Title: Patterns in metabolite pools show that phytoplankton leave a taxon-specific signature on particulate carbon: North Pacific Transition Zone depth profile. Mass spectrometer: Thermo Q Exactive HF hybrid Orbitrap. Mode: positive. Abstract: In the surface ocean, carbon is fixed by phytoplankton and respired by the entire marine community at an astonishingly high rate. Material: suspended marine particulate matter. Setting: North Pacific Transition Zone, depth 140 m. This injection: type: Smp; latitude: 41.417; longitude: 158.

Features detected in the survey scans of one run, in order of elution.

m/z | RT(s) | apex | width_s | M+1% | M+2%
166.117 | 31 | 3.4e4 | 76 | - | -
122.097 | 32 | 7.2e4 | 100 | - | -
195.113 | 35 | 4.8e4 | 121 | - | -
181.031 | 36 | 3.6e4 | 33 | - | -
331.201 | 36 | 3.6e4 | 87 | - | -
158.096 | 36 | 3.5e4 | 25 | - | -
66.034 | 38 | 3.2e4 | 9 | - | -
249.185 | 40 | 5.5e4 | 108 | - | -
229.118 | 40 | 4.3e4 | 98 | - | -
124.041 | 41 | 1.7e5 | 31 | - | -
153.139 | 41 | 3.8e4 | 123 | - | -
203.129 | 44 | 3.3e4 | 43 | - | -
167.101 | 45 | 3.7e4 | 31 | - | -
251.984 | 50 | 3.7e4 | 97 | - | -
195.124 | 50 | 5.2e4 | 14 | - | -
126.086 | 50 | 4.1e4 | 125 | - | -
177.077 | 51 | 4.0e4 | 75 | - | -
166.109 | 51 | 3.3e4 | 64 | - | -
316.284 | 52 | 3.4e4 | 60 | - | -
356.938 | 55 | 4.8e4 | 127 | - | -
152.118 | 55 | 3.8e4 | 90 | - | -
161.082 | 56 | 3.2e4 | 16 | - | -
405.200 | 58 | 1.1e5 | 131 | - | -
336.326 | 58 | 4.5e4 | 126 | - | -
244.119 | 58 | 3.4e4 | 81 | - | -
108.056 | 59 | 3.8e4 | 102 | - | -
425.179 | 59 | 3.3e4 | 7 | - | -
447.161 | 60 | 4.3e4 | 63 | - | -
147.055 | 60 | 3.9e4 | 43 | - | -
165.139 | 60 | 3.3e4 | 29 | - | -
100.051 | 61 | 3.4e4 | 41 | - | -
250.051 | 63 | 1.5e5 | 130 | - | -
110.080 | 63 | 3.3e4 | 81 | - | -
285.030 | 64 | 6.5e4 | 115 | - | -
288.144 | 64 | 3.5e4 | 43 | - | -
194.104 | 64 | 3.4e4 | 17 | - | -
301.176 | 64 | 3.3e4 | 56 | - | -
234.134 | 64 | 3.2e4 | 11 | - | -
138.091 | 66 | 4.3e4 | 99 | - | -
214.127 | 66 | 3.6e4 | 81 | - | -
